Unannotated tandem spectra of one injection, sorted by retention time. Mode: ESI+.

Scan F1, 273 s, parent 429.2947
411.288 | 63
325.206 | 47
229.107 | 73
215.089 | 133
203.089 | 60
201.072 | 85
189.074 | 134
177.072 | 110
175.056 | 257
165.069 | 55
147.097 | 62
138.041 | 87
137.037 | 1000
135.094 | 83
133.078 | 76
109.076 | 77
107.058 | 45
95.059 | 61

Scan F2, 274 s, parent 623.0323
623.032 | 1000
558.015 | 244
541.008 | 87
540.005 | 794
478.987 | 40
477.986 | 296
475.990 | 164
457.980 | 43
455.984 | 140
415.968 | 104
413.971 | 90
395.961 | 36
393.964 | 151
351.951 | 62
331.944 | 82
290.917 | 37
289.931 | 47

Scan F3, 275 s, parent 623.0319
623.032 | 1000
558.015 | 254
541.005 | 88
540.004 | 767
477.986 | 292
475.990 | 148
457.979 | 42
455.983 | 144
415.967 | 107
413.972 | 106
393.964 | 162
351.952 | 61
331.945 | 95
289.932 | 41

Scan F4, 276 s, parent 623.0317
623.032 | 1000
559.019 | 40
558.015 | 248
541.008 | 92
540.004 | 824
477.986 | 312
475.990 | 187
457.979 | 53
455.982 | 142
415.966 | 103
413.971 | 110
393.964 | 170
353.947 | 38
351.952 | 66
331.945 | 97
289.933 | 56
269.924 | 40
125.968 | 37

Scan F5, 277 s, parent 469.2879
469.287 | 369
467.274 | 1000
395.214 | 207
368.217 | 42
367.216 | 96

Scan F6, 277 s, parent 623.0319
623.032 | 1000
558.015 | 291
541.006 | 103
540.004 | 887
477.986 | 332
475.989 | 199
457.979 | 56
455.984 | 165
415.966 | 114
413.971 | 113
393.965 | 225
353.947 | 42
351.951 | 73
331.944 | 99
289.932 | 55
287.936 | 36
269.925 | 42
125.967 | 40

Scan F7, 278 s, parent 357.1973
357.193 | 320
355.178 | 842
251.167 | 363
209.116 | 552
195.099 | 532
183.098 | 426
181.082 | 678
171.098 | 509
169.080 | 523
167.065 | 487
157.081 | 487
155.065 | 436
145.079 | 548
143.063 | 643
133.077 | 725
131.061 | 1000
129.046 | 316
105.044 | 503

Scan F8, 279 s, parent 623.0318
623.031 | 1000
558.015 | 251
541.007 | 86
540.004 | 812
477.986 | 294
475.989 | 167
457.980 | 49
455.984 | 142
415.966 | 96
413.972 | 110
395.959 | 36
393.964 | 165
351.951 | 53
331.945 | 79
289.932 | 46

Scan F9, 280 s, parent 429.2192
429.217 | 144
427.204 | 153
371.210 | 216
370.200 | 275
369.196 | 1000
367.181 | 270
199.092 | 115
175.058 | 113
159.095 | 139
159.061 | 87
149.075 | 135
145.077 | 117
143.065 | 70
137.037 | 471
133.078 | 70
119.062 | 89
107.058 | 128
93.042 | 81

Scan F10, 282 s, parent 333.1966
301.168 | 49
283.157 | 75
205.107 | 68
204.094 | 46
203.089 | 321
199.095 | 41
191.088 | 68
189.073 | 141
177.072 | 109
175.092 | 52
166.075 | 98
165.071 | 1000
163.090 | 42
149.074 | 124
137.073 | 97
135.057 | 41
109.075 | 62
107.060 | 46

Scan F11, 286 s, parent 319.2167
301.205 | 702
185.114 | 609
173.113 | 496
171.097 | 791
163.091 | 698
159.096 | 786
157.080 | 836
147.095 | 917
145.079 | 896
143.064 | 862
135.093 | 529
133.078 | 1000
131.062 | 614
121.077 | 571
119.060 | 752
107.059 | 797
105.044 | 753
93.042 | 672

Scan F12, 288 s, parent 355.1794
355.179 | 1000
271.192 | 27
203.126 | 17
203.086 | 18
195.098 | 21
185.114 | 33
157.078 | 22
155.064 | 32
147.096 | 32
145.079 | 44
143.063 | 35
133.080 | 21
131.062 | 18
119.062 | 32
107.059 | 21
105.042 | 23
93.045 | 20
81.040 | 19

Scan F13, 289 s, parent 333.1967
203.089 | 323
189.073 | 332
171.097 | 333
165.071 | 1000
161.075 | 321
159.097 | 396
157.077 | 327
149.074 | 521
147.096 | 314
145.079 | 362
143.062 | 360
135.056 | 290
133.078 | 442
131.063 | 427
109.075 | 568
107.059 | 489
105.043 | 490
93.042 | 351

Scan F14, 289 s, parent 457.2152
457.216 | 544
414.196 | 88
413.184 | 109
399.203 | 85
398.195 | 290
397.192 | 1000
394.317 | 44
393.305 | 103
392.308 | 498
376.307 | 58
337.167 | 82
321.266 | 66
249.206 | 70
184.056 | 65
152.046 | 73

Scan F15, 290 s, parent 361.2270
361.227 | 1000
359.214 | 23
302.208 | 92
301.203 | 549
197.114 | 67
159.096 | 26
155.065 | 29
145.079 | 29
143.063 | 32
133.078 | 24
119.061 | 31
107.059 | 25
105.043 | 40

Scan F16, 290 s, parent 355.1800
355.180 | 1000
353.161 | 33
197.113 | 44
183.099 | 46
181.081 | 36
175.128 | 32
155.077 | 33
145.077 | 35
143.062 | 56
135.095 | 32
135.058 | 36
133.078 | 32
131.063 | 34
121.078 | 32
119.060 | 55
117.045 | 31
105.041 | 40
95.057 | 33

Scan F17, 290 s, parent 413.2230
355.175 | 70
354.168 | 209
353.163 | 1000
335.152 | 51
309.174 | 57
159.096 | 43
119.062 | 44

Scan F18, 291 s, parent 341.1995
341.199 | 1000
339.185 | 577
325.206 | 159
173.116 | 138
171.097 | 160
161.113 | 179
159.096 | 223
147.095 | 181
145.078 | 298
143.065 | 179
135.095 | 276
133.079 | 194
131.061 | 181
121.077 | 326
119.059 | 222
107.059 | 259
95.059 | 281
81.040 | 139

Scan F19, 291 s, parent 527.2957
527.296 | 1000
469.280 | 16
468.277 | 101
467.273 | 330

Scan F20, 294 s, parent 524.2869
468.276 | 181
467.273 | 1000
347.181 | 112
242.110 | 105
233.105 | 46

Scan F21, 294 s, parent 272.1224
270.303 | 1000
242.109 | 95
233.106 | 85
186.203 | 177
183.084 | 89
174.081 | 69
159.096 | 40
137.036 | 52
135.093 | 58
107.060 | 54
98.948 | 75

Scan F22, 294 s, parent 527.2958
527.296 | 1000
469.279 | 15
468.276 | 101
467.273 | 346

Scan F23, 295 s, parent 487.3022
189.072 | 178
177.072 | 181
175.055 | 221
165.035 | 231
163.018 | 238
161.111 | 177
147.095 | 258
137.037 | 1000
135.094 | 541
133.078 | 273
123.093 | 157
121.077 | 194
119.062 | 211
109.075 | 179
107.059 | 315
105.043 | 168
95.058 | 172
93.042 | 152

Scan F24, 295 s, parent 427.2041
427.204 | 896
369.195 | 110
368.182 | 231
367.181 | 1000
239.164 | 42
211.133 | 52
159.097 | 65
157.081 | 42
145.080 | 42
133.077 | 52

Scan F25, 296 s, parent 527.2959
527.295 | 1000
469.280 | 17
468.277 | 92
467.272 | 330

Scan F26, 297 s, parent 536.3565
536.357 | 1000
457.304 | 53
456.303 | 144
383.163 | 31
359.179 | 31
341.205 | 38
178.087 | 138
133.079 | 40
132.078 | 352
105.083 | 54
104.080 | 739

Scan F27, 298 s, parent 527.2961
527.296 | 1000
525.281 | 42
469.276 | 15
468.278 | 98
467.274 | 304
465.256 | 17

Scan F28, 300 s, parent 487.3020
205.070 | 263
201.147 | 260
175.056 | 253
165.035 | 233
161.111 | 244
149.110 | 286
147.095 | 496
145.079 | 203
137.037 | 1000
135.093 | 659
133.078 | 480
123.092 | 226
121.077 | 314
119.061 | 341
109.075 | 223
107.060 | 441
105.044 | 213
104.080 | 278

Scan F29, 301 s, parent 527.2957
527.295 | 1000
469.277 | 16
468.276 | 85
467.273 | 310

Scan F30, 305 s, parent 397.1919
397.192 | 1000
341.196 | 17
339.181 | 58
338.171 | 69
337.168 | 311
327.219 | 106
145.079 | 20
131.061 | 20
107.059 | 19

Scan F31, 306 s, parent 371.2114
371.211 | 1000
369.195 | 632
355.208 | 43
353.942 | 36
313.205 | 38
313.165 | 33
253.182 | 90
203.054 | 49
195.101 | 33
185.114 | 40
171.098 | 78
169.082 | 31
159.096 | 46
158.013 | 30
155.061 | 32
133.080 | 30
84.999 | 141
58.928 | 32

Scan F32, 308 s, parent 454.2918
454.291 | 626
439.271 | 42
391.295 | 287
390.291 | 1000
374.296 | 55
319.250 | 80
236.147 | 44
191.122 | 45
178.113 | 64
152.047 | 77

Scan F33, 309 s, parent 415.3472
415.347 | 61
398.322 | 89
397.336 | 86
380.311 | 116
379.325 | 119
361.313 | 66
158.061 | 67
141.043 | 64
133.074 | 102
116.046 | 423
115.061 | 1000
113.046 | 54
70.034 | 199

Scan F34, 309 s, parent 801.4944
801.495 | 1000
799.479 | 35
487.290 | 11
486.287 | 69
485.284 | 218
415.349 | 11
339.185 | 18

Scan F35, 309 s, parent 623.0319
623.032 | 1000
558.015 | 239
541.007 | 88
540.004 | 754
477.986 | 295
475.989 | 158
457.979 | 37
455.982 | 140
415.967 | 101
413.971 | 108
393.964 | 153
353.947 | 38
351.952 | 46
333.940 | 36
331.945 | 73
289.930 | 44

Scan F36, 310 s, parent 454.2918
454.290 | 590
451.282 | 116
451.251 | 62
439.269 | 107
397.192 | 95
392.292 | 64
392.262 | 92
391.295 | 322
390.291 | 1000
387.210 | 61
319.252 | 62
236.149 | 66
219.092 | 70
191.125 | 93
178.114 | 76
135.060 | 72
119.061 | 91
93.043 | 73

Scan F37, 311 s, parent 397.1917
397.192 | 1000
355.182 | 12
339.181 | 17
338.170 | 41
337.168 | 239
115.061 | 23

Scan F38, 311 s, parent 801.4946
801.495 | 1000
799.478 | 87
783.486 | 13
487.291 | 17
486.288 | 109
485.285 | 313
483.268 | 26
467.273 | 19
429.221 | 34
427.236 | 14
427.202 | 21
398.195 | 15
397.191 | 42
339.188 | 19

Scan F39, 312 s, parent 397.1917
397.192 | 1000
355.179 | 17
340.189 | 15
339.182 | 65
338.172 | 49
337.168 | 227
327.219 | 10
293.175 | 18
217.082 | 12
159.098 | 15
133.078 | 10
115.062 | 10
107.060 | 10

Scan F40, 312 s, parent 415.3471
398.320 | 101
397.336 | 86
380.309 | 86
379.324 | 74
361.313 | 48
336.318 | 45
158.060 | 49
141.044 | 73
133.075 | 68
116.045 | 347
115.061 | 1000
113.046 | 57
97.049 | 46
70.034 | 150

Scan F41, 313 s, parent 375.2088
285.174 | 1000
267.160 | 934
257.175 | 484
239.164 | 758
211.132 | 966
197.116 | 640
187.093 | 490
183.097 | 552
169.081 | 893
161.077 | 440
159.095 | 807
159.059 | 506
157.081 | 412
155.064 | 428
145.079 | 606
133.078 | 592
119.062 | 447
105.044 | 432

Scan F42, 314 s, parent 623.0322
623.032 | 1000
558.015 | 261
541.007 | 93
540.004 | 760
477.985 | 314
475.992 | 183
457.981 | 50
455.984 | 133
415.967 | 104
413.971 | 98
393.963 | 146
351.952 | 53
331.944 | 81
327.220 | 46
289.933 | 47

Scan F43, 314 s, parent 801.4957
801.494 | 1000
799.480 | 120
783.484 | 58
487.293 | 33
486.290 | 123
485.285 | 462
483.270 | 43
468.280 | 46
467.273 | 52
339.184 | 24
327.220 | 21

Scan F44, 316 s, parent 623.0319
623.032 | 1000
558.016 | 255
541.007 | 92
540.004 | 775
478.982 | 36
477.985 | 302
475.989 | 170
457.980 | 39
455.983 | 145
415.967 | 113
413.972 | 96
393.965 | 142
353.947 | 41
351.952 | 66
331.944 | 83
327.220 | 49
289.932 | 60

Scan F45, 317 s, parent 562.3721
562.373 | 1000
178.089 | 72
132.079 | 201
105.084 | 30
104.081 | 523

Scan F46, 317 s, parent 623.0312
623.031 | 1000
558.016 | 258
541.007 | 78
540.004 | 766
477.986 | 307
475.990 | 155
457.977 | 43
455.984 | 137
415.967 | 97
413.971 | 85
393.965 | 149
351.952 | 62
331.943 | 75
289.932 | 42

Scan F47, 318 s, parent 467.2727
467.273 | 1000
465.258 | 11
404.242 | 6
331.214 | 7
320.217 | 37
319.214 | 138
263.179 | 6
262.175 | 33
203.125 | 9
195.112 | 8
194.111 | 73
171.021 | 8
137.034 | 7
126.042 | 6

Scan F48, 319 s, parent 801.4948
801.495 | 1000
799.478 | 26
487.292 | 13
486.289 | 67
485.284 | 211
483.268 | 12
339.184 | 18

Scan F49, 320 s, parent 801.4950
801.495 | 1000
799.480 | 24
783.482 | 13
487.291 | 14
486.288 | 89
485.284 | 289
483.270 | 14
339.186 | 16

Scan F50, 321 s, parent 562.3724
562.373 | 1000
409.227 | 54
400.222 | 50
251.116 | 41
178.087 | 98
132.078 | 203
105.083 | 29
104.081 | 661

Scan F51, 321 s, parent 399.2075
399.207 | 1000
397.191 | 15
340.188 | 49
339.184 | 254

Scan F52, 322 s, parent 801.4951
801.495 | 1000
783.484 | 15
487.290 | 13
486.289 | 81
485.284 | 267
339.185 | 16

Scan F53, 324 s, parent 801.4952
801.495 | 1000
784.488 | 14
783.485 | 29
487.291 | 16
486.287 | 86
485.284 | 289
468.281 | 12
339.184 | 14

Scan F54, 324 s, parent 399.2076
399.207 | 1000
341.192 | 12
340.188 | 57
339.184 | 254
338.172 | 16
337.171 | 27

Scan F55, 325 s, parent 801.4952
801.495 | 1000
784.488 | 17
783.486 | 31
487.291 | 17
486.287 | 90
485.284 | 315
468.280 | 14
339.185 | 14

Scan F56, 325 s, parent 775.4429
725.478 | 63
707.471 | 112
689.459 | 66
461.182 | 46
451.242 | 87
449.300 | 83
433.232 | 101
415.222 | 44
401.212 | 57
400.211 | 255
399.207 | 1000
259.156 | 73
175.056 | 244

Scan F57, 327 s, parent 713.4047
400.211 | 231
399.208 | 1000
339.183 | 65
338.172 | 93
337.168 | 390

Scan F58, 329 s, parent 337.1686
337.167 | 1000
333.125 | 19
289.131 | 22
287.119 | 32
271.122 | 21
185.115 | 32
171.099 | 31
161.111 | 28
159.094 | 29
149.111 | 23
145.078 | 21
141.000 | 40
133.078 | 25
131.063 | 24
121.078 | 22
119.060 | 24
107.060 | 41
93.041 | 21

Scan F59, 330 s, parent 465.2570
465.257 | 1000
463.297 | 23
420.251 | 99
419.247 | 196
402.243 | 17
394.201 | 88
393.197 | 344
366.205 | 54
365.200 | 142
339.278 | 27
325.262 | 24
318.199 | 32
317.197 | 112
245.137 | 63
192.095 | 66
188.099 | 21
143.047 | 21
137.038 | 17

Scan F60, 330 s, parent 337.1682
337.168 | 1000
185.112 | 34
183.096 | 21
179.019 | 17
171.097 | 20
159.096 | 29
158.084 | 18
157.079 | 26
147.096 | 23
145.078 | 16
142.055 | 19
133.077 | 27
121.075 | 21
119.058 | 18
109.077 | 18
107.061 | 27
105.044 | 39
93.041 | 25

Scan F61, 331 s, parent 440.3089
438.294 | 367
399.204 | 75
397.262 | 83
381.195 | 155
376.306 | 66
375.301 | 128
374.296 | 666
364.252 | 64
284.282 | 269
267.275 | 176
266.271 | 1000
242.108 | 46
220.151 | 69
154.990 | 99
145.076 | 48
142.004 | 51
119.060 | 50
98.957 | 84

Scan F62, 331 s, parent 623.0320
623.032 | 1000
558.015 | 260
541.007 | 104
540.004 | 849
477.985 | 297
475.991 | 158
457.979 | 42
455.982 | 139
415.967 | 105
413.970 | 107
393.964 | 174
351.951 | 84
331.944 | 91
289.932 | 44

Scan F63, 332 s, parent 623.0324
623.032 | 1000
558.016 | 267
541.006 | 81
540.005 | 834
478.982 | 36
477.986 | 326
475.990 | 180
457.979 | 50
455.983 | 165
415.966 | 119
413.969 | 117
393.965 | 189
373.956 | 38
351.951 | 72
331.944 | 83
290.915 | 36
289.932 | 61

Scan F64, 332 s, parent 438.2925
438.292 | 69
420.283 | 66
364.249 | 45
285.287 | 45
284.283 | 252
267.274 | 214
266.271 | 1000
144.059 | 81

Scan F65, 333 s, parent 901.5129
901.514 | 1000
899.511 | 21
884.509 | 13
883.500 | 19
843.494 | 14
842.491 | 51
841.490 | 85
587.315 | 19
586.310 | 73
585.302 | 199
544.294 | 16
543.294 | 34
526.282 | 16
525.284 | 72
510.289 | 12
504.340 | 35
339.187 | 11
104.080 | 38

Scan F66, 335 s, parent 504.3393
504.338 | 95
446.267 | 243
445.264 | 1000
146.960 | 74
104.080 | 232

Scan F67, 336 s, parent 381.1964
381.195 | 227
342.204 | 233
341.200 | 1000
339.181 | 61
321.173 | 153
181.105 | 63
147.096 | 48
145.078 | 66
133.079 | 42
111.018 | 45

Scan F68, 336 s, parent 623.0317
623.032 | 1000
558.014 | 250
541.006 | 92
540.004 | 855
477.985 | 329
475.990 | 182
457.980 | 43
455.984 | 143
415.966 | 101
413.972 | 104
395.960 | 41
393.965 | 175
373.958 | 37
351.951 | 75
333.941 | 36
331.945 | 90
289.931 | 45

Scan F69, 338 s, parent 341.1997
341.199 | 1000
339.184 | 286
300.297 | 21
299.295 | 96
283.268 | 27
282.266 | 107
241.258 | 19
240.255 | 179
198.206 | 30
121.079 | 12
119.061 | 19
114.066 | 57

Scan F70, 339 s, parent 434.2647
434.265 | 1000
419.239 | 35
371.268 | 101
370.264 | 444
354.270 | 26
303.203 | 22
302.198 | 75
235.137 | 45
234.132 | 247
179.124 | 26
166.063 | 145
161.073 | 19
152.047 | 38
144.059 | 63
130.006 | 53

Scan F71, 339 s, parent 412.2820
349.285 | 262
348.281 | 1000
330.271 | 170
280.215 | 162
224.149 | 298
212.147 | 253
206.137 | 95
149.111 | 71
137.110 | 93
137.037 | 89
135.094 | 140
133.078 | 64
123.092 | 207
121.077 | 75
109.075 | 156
108.021 | 434
95.058 | 147
81.040 | 113

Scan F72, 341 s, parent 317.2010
317.201 | 806
197.115 | 648
183.098 | 581
175.093 | 596
161.076 | 788
159.096 | 764
157.080 | 1000
155.064 | 607
149.074 | 606
147.094 | 687
147.058 | 552
145.079 | 915
143.063 | 696
133.077 | 728
131.062 | 713
119.061 | 825
107.060 | 643
105.044 | 895

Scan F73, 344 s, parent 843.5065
843.506 | 1000
841.492 | 14
783.482 | 10
529.304 | 11
528.299 | 56
527.296 | 197
467.273 | 17
339.183 | 11

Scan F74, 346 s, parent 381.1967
381.195 | 652
339.185 | 93
322.176 | 132
321.172 | 1000
253.183 | 69
197.115 | 107
183.100 | 89
173.114 | 77
171.098 | 79
169.082 | 68
159.095 | 140
145.079 | 126
143.064 | 74
133.078 | 149
131.062 | 130
119.060 | 121
107.059 | 70
105.044 | 148

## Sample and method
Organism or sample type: Sarcophyton glaucum
Acquired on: maXis
Preparation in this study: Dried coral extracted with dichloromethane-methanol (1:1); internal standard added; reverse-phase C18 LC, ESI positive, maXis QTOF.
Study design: Soft coral Sarcophyton colonies were collected at many reef sites and extracted for untargeted LC-MS/MS metabolomics. The design allows comparison of chemistry between two species and between genetic clades of S. glaucum.
Latitude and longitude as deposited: 7.70 N, 134.56 E
Genotype: clade F
Extract: dichloromethane-methanol (1:1)
Method: C18 reverse phase, ESI positive, maXis
Material: soft coral tissue, dried
Data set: Sarcophyton coral samples from Palau
MassIVE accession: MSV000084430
